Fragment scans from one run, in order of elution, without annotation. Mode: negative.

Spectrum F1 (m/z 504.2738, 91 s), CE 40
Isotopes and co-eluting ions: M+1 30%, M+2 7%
m/z  RelativeIntensity %
279.2315  100
301.8032  31
219.2449  15
454.3174  15
57.9521  14
85.9642  13
53.0160  13

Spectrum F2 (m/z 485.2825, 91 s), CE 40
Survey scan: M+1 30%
m/z  RelativeIntensity %
485.2821  100
301.7930  36
320.2563  21
281.2099  20
109.8672  20

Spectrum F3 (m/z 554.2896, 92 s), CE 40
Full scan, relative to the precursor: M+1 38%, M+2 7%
m/z  RelativeIntensity %
329.2476  100
255.2329  98
301.7802  41
480.3092  41
554.2933  31
82.9443  28

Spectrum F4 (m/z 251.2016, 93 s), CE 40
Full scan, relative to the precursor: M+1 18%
m/z  RelativeIntensity %
251.2013  100
84.4137  9

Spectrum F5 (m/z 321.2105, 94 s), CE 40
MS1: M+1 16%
m/z  RelativeIntensity %
321.2097  100
96.9589  94
301.7850  8
180.7881  6
156.0490  6

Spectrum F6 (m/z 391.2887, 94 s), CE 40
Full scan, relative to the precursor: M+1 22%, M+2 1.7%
m/z  RelativeIntensity %
59.0125  100
301.8003  5
122.9997  3
306.7189  3
301.7616  3
321.2854  3
317.2739  3
207.8096  2

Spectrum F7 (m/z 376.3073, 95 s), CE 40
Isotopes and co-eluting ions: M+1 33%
m/z  RelativeIntensity %
59.0125  100
223.7707  14
270.9036  14
347.2554  13
156.0561  13
258.9597  13

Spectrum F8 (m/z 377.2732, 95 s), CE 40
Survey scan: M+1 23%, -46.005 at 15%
m/z  RelativeIntensity %
301.8022  100
59.0124  99
365.6697  62
267.8346  57
215.0856  52

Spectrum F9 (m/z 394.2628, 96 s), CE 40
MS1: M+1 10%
m/z  RelativeIntensity %
61.9873  100
65.9964  38
331.0942  36
389.1882  28

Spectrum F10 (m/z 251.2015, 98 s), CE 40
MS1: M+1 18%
m/z  RelativeIntensity %
251.2014  100
59.0127  13
200.0547  5
227.0950  4
93.0565  4

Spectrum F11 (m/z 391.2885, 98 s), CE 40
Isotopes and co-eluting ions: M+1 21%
m/z  RelativeIntensity %
59.0125  100
301.7965  7
313.2525  3
331.2668  2

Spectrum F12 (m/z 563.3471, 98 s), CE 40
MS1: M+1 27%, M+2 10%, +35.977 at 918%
m/z  RelativeIntensity %
281.2484  100
506.3261  49
83.0761  22
89.9273  21
76.0345  20
66.0495  20
50.9650  20
106.9207  19

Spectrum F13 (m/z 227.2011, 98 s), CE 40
m/z  RelativeIntensity %
227.2009  100
131.9785  8
111.0797  8
140.0598  7

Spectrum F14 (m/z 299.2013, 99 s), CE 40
m/z  RelativeIntensity %
253.2536  100
299.2028  48
251.2373  7
59.0128  6
293.0643  3
118.0976  3
79.0633  3
215.8145  3
112.0038  2

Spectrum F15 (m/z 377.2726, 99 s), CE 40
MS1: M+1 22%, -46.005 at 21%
m/z  RelativeIntensity %
301.7791  100
268.7155  54
109.8736  53
313.8861  49
301.8176  46
67.9145  45
91.0320  45

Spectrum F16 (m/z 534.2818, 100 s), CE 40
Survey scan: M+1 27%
m/z  RelativeIntensity %
255.2318  100
301.7902  67
452.2773  48
78.9581  24
114.0696  21
348.4200  20
61.0310  18

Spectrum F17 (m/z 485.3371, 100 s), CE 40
m/z  RelativeIntensity %
288.2901  100
301.7847  28
328.6788  16
367.7288  15
229.1307  15
57.0681  14

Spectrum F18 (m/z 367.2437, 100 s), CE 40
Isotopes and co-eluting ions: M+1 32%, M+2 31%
m/z  RelativeIntensity %
128.8744  100
301.7788  99
140.1298  92
69.0157  87
52.9497  80

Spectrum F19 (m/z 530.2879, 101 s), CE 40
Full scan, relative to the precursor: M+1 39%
m/z  RelativeIntensity %
305.2487  100
301.7773  32
78.9577  24
140.0125  20
125.1172  18
127.9382  18
75.0871  16

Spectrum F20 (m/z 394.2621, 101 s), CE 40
m/z  RelativeIntensity %
61.9869  100
301.7803  56
196.1468  21
127.9568  21

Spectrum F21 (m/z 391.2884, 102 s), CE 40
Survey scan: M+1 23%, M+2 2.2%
m/z  RelativeIntensity %
59.0125  100
301.7881  7
86.0279  3
216.0078  3
170.9331  2
123.1223  2
55.0202  2

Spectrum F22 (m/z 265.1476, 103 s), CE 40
m/z  RelativeIntensity %
96.9588  100
265.1483  94
81.0915  5
62.0606  5

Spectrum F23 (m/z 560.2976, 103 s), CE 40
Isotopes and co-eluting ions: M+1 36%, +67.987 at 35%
m/z  RelativeIntensity %
281.2496  100
478.2931  40
301.7968  38
59.9303  18
73.0035  17
415.9312  16

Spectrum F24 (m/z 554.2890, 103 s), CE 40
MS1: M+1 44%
m/z  RelativeIntensity %
329.2483  100
78.9578  39
301.8011  37
286.3138  17

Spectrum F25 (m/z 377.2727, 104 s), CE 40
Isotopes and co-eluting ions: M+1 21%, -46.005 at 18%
m/z  RelativeIntensity %
301.7821  100
273.9464  59
366.0205  56
268.1409  53

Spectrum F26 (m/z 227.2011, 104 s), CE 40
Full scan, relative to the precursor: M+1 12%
m/z  RelativeIntensity %
227.2009  100
84.2963  7
68.5293  7
70.5244  6
75.1665  6

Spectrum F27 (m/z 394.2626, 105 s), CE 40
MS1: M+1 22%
m/z  RelativeIntensity %
61.9871  100
301.7947  55
335.3019  25
304.2921  25
82.9756  24

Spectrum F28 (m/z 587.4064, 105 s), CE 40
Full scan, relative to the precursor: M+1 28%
m/z  RelativeIntensity %
288.2926  100
513.3685  66
301.7931  20
59.0126  15
78.9577  14
300.7813  6
538.6567  6
232.9188  6
113.1026  6
95.9461  5

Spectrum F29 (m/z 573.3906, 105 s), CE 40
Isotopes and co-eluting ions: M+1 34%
m/z  RelativeIntensity %
288.2919  100
513.3685  86
78.9579  22
301.8066  10
393.2006  9
274.0401  8
483.1094  8
177.1459  7

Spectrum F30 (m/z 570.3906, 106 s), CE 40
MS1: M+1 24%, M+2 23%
m/z  RelativeIntensity %
288.2932  100
513.3672  91
301.7968  65
259.0348  40
224.0691  39
126.8743  38
413.1950  38
116.9865  35
101.0779  34

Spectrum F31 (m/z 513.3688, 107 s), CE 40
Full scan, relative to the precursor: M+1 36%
m/z  RelativeIntensity %
288.2919  100
513.3687  28
78.9577  20
224.0688  8
301.8064  5
168.0432  4
288.3291  4
289.9923  3
79.9051  3

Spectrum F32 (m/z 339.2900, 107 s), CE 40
m/z  RelativeIntensity %
339.2900  100
183.0116  36
301.7896  30
228.2746  9

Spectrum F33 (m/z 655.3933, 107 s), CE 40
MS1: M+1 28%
m/z  RelativeIntensity %
127.0003  100
59.0126  77
301.7993  32
596.0883  28
59.9044  26
66.8942  25
279.3036  25
102.0302  23
103.1423  22

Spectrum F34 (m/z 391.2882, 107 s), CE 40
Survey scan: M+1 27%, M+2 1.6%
m/z  RelativeIntensity %
59.0125  100
79.9561  10
301.7738  5
383.0891  2
301.8075  2

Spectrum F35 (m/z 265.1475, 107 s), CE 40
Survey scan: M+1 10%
m/z  RelativeIntensity %
96.9589  100
265.1474  88
215.3259  8
107.4543  5
80.6105  5
120.1403  5
54.8832  4

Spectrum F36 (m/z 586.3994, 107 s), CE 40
m/z  RelativeIntensity %
287.2864  100
512.3609  65
301.7864  36
236.2916  19
580.7369  18
355.3842  16
105.0843  15
194.2298  15
50.9732  14

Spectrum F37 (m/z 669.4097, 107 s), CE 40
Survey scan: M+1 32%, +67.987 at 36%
m/z  RelativeIntensity %
59.0125  100
141.0164  67
301.7922  49
241.8018  19
185.8698  16
243.8927  15

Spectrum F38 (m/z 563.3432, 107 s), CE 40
m/z  RelativeIntensity %
301.7866  100
281.2485  76
513.3707  72
288.2922  64
89.9602  43
445.1793  42
89.0091  39
215.7871  37
402.6642  34
372.3190  33

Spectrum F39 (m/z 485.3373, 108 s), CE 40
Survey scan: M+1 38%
m/z  RelativeIntensity %
288.2922  100
78.9580  16
196.0376  9
441.7018  7
301.7892  7
131.0204  5

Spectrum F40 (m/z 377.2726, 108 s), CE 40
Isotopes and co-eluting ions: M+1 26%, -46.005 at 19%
m/z  RelativeIntensity %
301.7811  100
229.0080  55
58.5422  54
183.7602  50
59.4306  49
105.7569  48

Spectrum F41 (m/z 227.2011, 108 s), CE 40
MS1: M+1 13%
m/z  RelativeIntensity %
227.2011  100
194.2485  2
55.0370  1
82.9846  1

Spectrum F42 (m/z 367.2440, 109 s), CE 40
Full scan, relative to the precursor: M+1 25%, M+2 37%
m/z  RelativeIntensity %
301.7876  100
77.9927  87
271.0889  85
308.7705  82

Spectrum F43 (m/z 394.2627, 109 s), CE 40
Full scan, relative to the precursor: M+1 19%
m/z  RelativeIntensity %
61.9870  100
301.7871  82
205.0591  22
86.0228  22
232.8744  20

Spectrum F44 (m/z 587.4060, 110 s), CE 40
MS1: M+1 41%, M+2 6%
m/z  RelativeIntensity %
288.2921  100
513.3670  79
301.7829  32
78.9581  16
294.1569  10
68.8962  10
135.0295  10

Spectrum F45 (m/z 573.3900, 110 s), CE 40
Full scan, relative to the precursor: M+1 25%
m/z  RelativeIntensity %
288.2921  100
513.3657  77
301.7976  19
335.0482  17
483.2769  17
155.9848  14
61.8880  13

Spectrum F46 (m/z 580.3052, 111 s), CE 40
m/z  RelativeIntensity %
281.2481  100
506.3242  80
59.0126  21
301.8101  14
78.9576  13
301.7744  11
224.0683  10
355.2647  9
263.2997  8
283.9135  7

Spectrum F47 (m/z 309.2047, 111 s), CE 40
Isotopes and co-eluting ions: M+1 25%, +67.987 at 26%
m/z  RelativeIntensity %
227.2010  100
96.9590  18
309.2070  18
59.0128  15
56.0303  5
298.0997  5

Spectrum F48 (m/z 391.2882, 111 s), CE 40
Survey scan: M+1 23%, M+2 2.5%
m/z  RelativeIntensity %
59.0125  100
227.2016  6
309.2054  5
331.2659  3

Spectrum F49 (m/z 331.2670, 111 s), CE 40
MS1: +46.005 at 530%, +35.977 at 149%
m/z  RelativeIntensity %
331.2667  100
313.2571  18
295.2434  13
76.9693  10
301.7790  10
108.8807  9
71.9203  8
90.9341  7

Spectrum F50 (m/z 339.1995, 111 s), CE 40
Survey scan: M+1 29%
m/z  RelativeIntensity %
339.1993  100
183.0115  32
301.7856  22
149.1388  10
68.9449  9
222.8609  9

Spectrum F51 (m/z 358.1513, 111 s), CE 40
m/z  RelativeIntensity %
59.0127  100
184.0424  68
298.1268  49
288.8354  32
85.0402  28

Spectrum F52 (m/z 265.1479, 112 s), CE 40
m/z  RelativeIntensity %
96.9588  100
265.1479  98
91.9444  5
97.1802  5
71.7557  4
97.3255  4

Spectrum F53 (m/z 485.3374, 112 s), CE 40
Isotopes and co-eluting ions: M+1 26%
m/z  RelativeIntensity %
288.2932  100
301.7807  32
485.3440  29
78.9577  22
196.0379  18
215.2634  14
125.0939  10
118.1084  9
109.0970  9
170.8882  9

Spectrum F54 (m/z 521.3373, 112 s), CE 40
m/z  RelativeIntensity %
301.7998  100
464.3182  65
225.8024  64
432.1607  59
217.7778  56
213.7610  54
52.9943  53

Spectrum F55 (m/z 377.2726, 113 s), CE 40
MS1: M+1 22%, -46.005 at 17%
m/z  RelativeIntensity %
301.7879  100
54.5562  39
97.1482  38
91.4963  35
130.4586  34
66.0121  34
124.3245  33
65.3737  31

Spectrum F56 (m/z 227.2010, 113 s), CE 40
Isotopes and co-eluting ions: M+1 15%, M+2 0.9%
m/z  RelativeIntensity %
227.2009  100
145.8560  1

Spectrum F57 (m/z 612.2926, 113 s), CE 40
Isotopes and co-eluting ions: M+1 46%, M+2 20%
m/z  RelativeIntensity %
305.2471  100
530.2877  47
301.7716  31
301.8062  23
229.1108  20
61.9636  19
78.9577  18
191.9008  17
356.2698  15
341.0021  15

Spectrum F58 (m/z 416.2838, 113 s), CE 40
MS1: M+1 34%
m/z  RelativeIntensity %
416.2835  100
79.9563  26
301.7832  23
59.0127  22
106.9802  14
103.0841  14
380.9642  13

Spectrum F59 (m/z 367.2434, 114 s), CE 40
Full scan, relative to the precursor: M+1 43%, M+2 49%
m/z  RelativeIntensity %
220.3763  100
107.4624  92
85.7191  86
70.2434  85
80.9868  81
98.7319  77
56.5732  74
58.6685  72
209.5668  71

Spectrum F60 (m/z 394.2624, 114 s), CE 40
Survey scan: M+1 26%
m/z  RelativeIntensity %
61.9870  100
146.1203  21
237.7648  20
199.7890  19
299.8857  17
130.8709  16
97.9623  16

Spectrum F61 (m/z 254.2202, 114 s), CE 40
m/z  RelativeIntensity %
254.2205  100
171.0921  11
59.9664  10
143.8315  9

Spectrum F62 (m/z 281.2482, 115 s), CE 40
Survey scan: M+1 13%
m/z  RelativeIntensity %
281.2482  100
183.1768  1

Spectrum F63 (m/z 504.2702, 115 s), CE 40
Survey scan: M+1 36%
m/z  RelativeIntensity %
436.2831  100
78.9578  78
301.7900  31
140.0108  25
307.2618  23
239.2385  21
196.0377  16
157.8143  11
83.0114  11

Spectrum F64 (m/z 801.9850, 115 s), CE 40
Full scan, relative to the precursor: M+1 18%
m/z  RelativeIntensity %
61.9870  100
301.7765  10
301.8113  4
663.9623  4
426.4828  4
570.4621  4
650.9856  4
79.9243  3
70.8949  3

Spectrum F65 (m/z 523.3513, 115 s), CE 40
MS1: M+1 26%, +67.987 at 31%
m/z  RelativeIntensity %
301.7717  100
466.3318  67
301.8130  60
78.9580  52
454.8287  32
335.0780  31
221.9589  31
437.0238  29

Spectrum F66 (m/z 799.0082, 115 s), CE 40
m/z  RelativeIntensity %
59.0125  100
301.8073  16
301.7713  14
449.4940  12
692.6760  12

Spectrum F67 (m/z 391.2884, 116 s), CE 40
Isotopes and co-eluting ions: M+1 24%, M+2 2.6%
m/z  RelativeIntensity %
59.0125  100
301.7873  10
107.4577  2
82.0777  2
126.4163  2

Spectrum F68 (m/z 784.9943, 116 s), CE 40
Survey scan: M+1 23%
m/z  RelativeIntensity %
301.8112  100
301.7693  67
536.9755  31
397.1812  31
238.2291  30
237.0844  28
228.8086  28

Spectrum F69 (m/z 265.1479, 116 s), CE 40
m/z  RelativeIntensity %
96.9588  100
265.1477  96

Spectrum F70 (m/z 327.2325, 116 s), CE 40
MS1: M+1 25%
m/z  RelativeIntensity %
327.2324  100
283.2428  73
301.7906  29
59.0126  23
229.1949  18
177.8221  8
96.0429  8
98.9026  8
63.9307  8

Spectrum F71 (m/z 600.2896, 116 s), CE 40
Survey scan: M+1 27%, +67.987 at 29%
m/z  RelativeIntensity %
436.2816  100
78.9575  83
301.7943  41
196.0383  26
518.2778  26
140.0107  25
581.7979  20
409.3286  19

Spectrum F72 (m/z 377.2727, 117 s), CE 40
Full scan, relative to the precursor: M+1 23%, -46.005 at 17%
m/z  RelativeIntensity %
301.7877  100
78.9580  49
236.7907  35
128.8942  34

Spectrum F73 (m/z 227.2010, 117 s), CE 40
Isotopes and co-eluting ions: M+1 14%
m/z  RelativeIntensity %
227.2011  100

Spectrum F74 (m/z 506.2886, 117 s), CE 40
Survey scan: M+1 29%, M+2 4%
m/z  RelativeIntensity %
282.2518  100
281.2481  36
78.9578  18
301.7686  8
140.0105  7
242.0429  7
301.8087  7
64.9527  4
189.0448  4
239.2667  4

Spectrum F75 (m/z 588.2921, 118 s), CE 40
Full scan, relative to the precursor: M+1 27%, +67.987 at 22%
m/z  RelativeIntensity %
281.2482  100
506.2871  31
78.9577  28
301.7960  27
185.0663  17
98.9828  16

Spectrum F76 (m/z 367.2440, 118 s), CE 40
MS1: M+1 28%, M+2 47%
m/z  RelativeIntensity %
301.7939  100
202.9857  56
121.9866  52
219.1430  52
92.9628  51
193.0352  51
95.8956  49

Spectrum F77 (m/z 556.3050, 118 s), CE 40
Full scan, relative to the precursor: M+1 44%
m/z  RelativeIntensity %
331.2643  100
301.7805  45
78.9582  27
399.9729  18
128.9900  16
118.8814  16

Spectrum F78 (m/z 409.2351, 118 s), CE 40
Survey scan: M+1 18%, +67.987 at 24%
m/z  RelativeIntensity %
327.2344  100
301.7846  85
391.2351  52
409.2392  40
283.2443  36
59.0128  32
107.0439  27

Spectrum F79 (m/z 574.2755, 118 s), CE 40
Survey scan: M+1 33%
m/z  RelativeIntensity %
281.2487  100
301.7935  49
156.0198  30
88.2708  26

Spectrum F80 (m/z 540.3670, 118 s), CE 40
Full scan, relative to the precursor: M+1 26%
m/z  RelativeIntensity %
466.3285  100
78.9579  50
301.7980  36
59.0128  14
67.9334  13
168.0424  13
376.1112  13
534.9767  12
308.9608  11

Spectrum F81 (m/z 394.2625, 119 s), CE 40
m/z  RelativeIntensity %
61.9870  100
301.8042  25
102.8481  21
65.0344  20

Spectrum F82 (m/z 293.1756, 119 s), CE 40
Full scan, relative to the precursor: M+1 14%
m/z  RelativeIntensity %
221.1543  100
236.1050  76
193.1588  64
293.1769  63
220.1461  52
96.9587  33
136.0884  30
249.1856  29
192.1146  27
177.0924  11

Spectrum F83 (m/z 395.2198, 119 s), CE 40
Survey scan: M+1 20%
m/z  RelativeIntensity %
301.7889  100
61.9871  88
52.7174  66
123.4778  60
107.4545  59
51.4564  54

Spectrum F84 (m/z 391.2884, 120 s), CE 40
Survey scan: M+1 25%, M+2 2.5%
m/z  RelativeIntensity %
59.0125  100
301.7901  7
234.3719  2
94.5519  2
226.4973  2
107.7583  2
242.5524  2

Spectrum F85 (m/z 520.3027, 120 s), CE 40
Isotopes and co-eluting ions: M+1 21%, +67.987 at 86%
m/z  RelativeIntensity %
78.9577  100
438.2976  93
301.7922  49
140.0103  40
413.4773  35
273.7284  35
78.0042  28
69.9443  28
72.0659  27

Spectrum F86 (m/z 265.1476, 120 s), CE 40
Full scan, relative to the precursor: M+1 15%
m/z  RelativeIntensity %
96.9589  100
265.1476  89
50.0572  5

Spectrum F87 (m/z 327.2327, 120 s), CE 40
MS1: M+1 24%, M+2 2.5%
m/z  RelativeIntensity %
327.2326  100
283.2427  74
59.0124  28
229.1961  15
301.7989  9
181.0968  5
325.0459  4
96.9979  4
115.9216  4

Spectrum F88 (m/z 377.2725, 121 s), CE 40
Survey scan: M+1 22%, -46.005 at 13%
m/z  RelativeIntensity %
301.7968  100
261.1928  55
149.9526  54
237.9357  53
67.0465  47

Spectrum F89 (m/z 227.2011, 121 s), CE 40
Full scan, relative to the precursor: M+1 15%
m/z  RelativeIntensity %
227.2008  100
84.3966  1
142.9914  1
67.1720  1
77.0779  1
50.8007  1

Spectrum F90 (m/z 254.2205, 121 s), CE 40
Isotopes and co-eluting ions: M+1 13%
m/z  RelativeIntensity %
254.2204  100
75.7595  7
72.8160  6
107.6804  6
165.8401  5
50.8470  5
187.0280  5
69.5267  4
68.2527  4

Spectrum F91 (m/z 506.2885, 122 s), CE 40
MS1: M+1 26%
m/z  RelativeIntensity %
281.2481  100
301.7913  33
78.9577  22
388.3568  18
401.9724  18
53.9954  15

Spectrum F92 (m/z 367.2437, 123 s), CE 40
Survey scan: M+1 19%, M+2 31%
m/z  RelativeIntensity %
301.7968  100
60.1078  75
219.4507  71
63.2822  63
52.2464  57

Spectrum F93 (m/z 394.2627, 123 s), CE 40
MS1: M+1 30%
m/z  RelativeIntensity %
61.9869  100
301.7963  53
110.9743  24
93.9671  23
349.9885  22

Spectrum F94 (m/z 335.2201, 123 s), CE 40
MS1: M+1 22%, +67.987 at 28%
m/z  RelativeIntensity %
253.2172  100
335.2206  20
59.0126  14
273.8894  12
301.7902  12
163.8282  11
252.1633  11
87.8787  11
131.8680  10

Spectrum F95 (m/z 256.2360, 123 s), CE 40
m/z  RelativeIntensity %
256.2361  100
215.9240  6
184.0414  4
53.9267  4
77.8884  4

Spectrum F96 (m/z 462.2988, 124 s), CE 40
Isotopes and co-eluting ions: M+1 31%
m/z  RelativeIntensity %
78.9577  100
462.2989  95
196.0374  28
140.0102  24
265.2529  18
301.7766  8
152.9946  7
282.1981  6
257.1706  6

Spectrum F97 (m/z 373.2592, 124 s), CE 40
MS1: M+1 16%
m/z  RelativeIntensity %
301.7884  100
87.8390  55
52.1285  46
108.7500  46
68.3248  43

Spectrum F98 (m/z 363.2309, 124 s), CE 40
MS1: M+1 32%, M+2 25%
m/z  RelativeIntensity %
301.7957  100
130.7757  70
100.5040  66
54.6699  61
77.7034  57
60.6840  54
63.7720  52

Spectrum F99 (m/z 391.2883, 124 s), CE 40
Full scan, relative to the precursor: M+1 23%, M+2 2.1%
m/z  RelativeIntensity %
59.0125  100
301.7994  5
331.2674  3
215.4382  2

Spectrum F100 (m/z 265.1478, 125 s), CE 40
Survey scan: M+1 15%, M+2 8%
m/z  RelativeIntensity %
96.9588  100
265.1476  96
82.0928  5
220.8776  4
83.8844  4

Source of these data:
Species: Homo sapiens; Rickettsia parkeri
Instrument: Thermo Q Exactive HF hybrid Orbitrap
Strain: A549
Time: 4 days
Treatment: Rickettsia parkeri infection
Material: A549 cells
Dataset: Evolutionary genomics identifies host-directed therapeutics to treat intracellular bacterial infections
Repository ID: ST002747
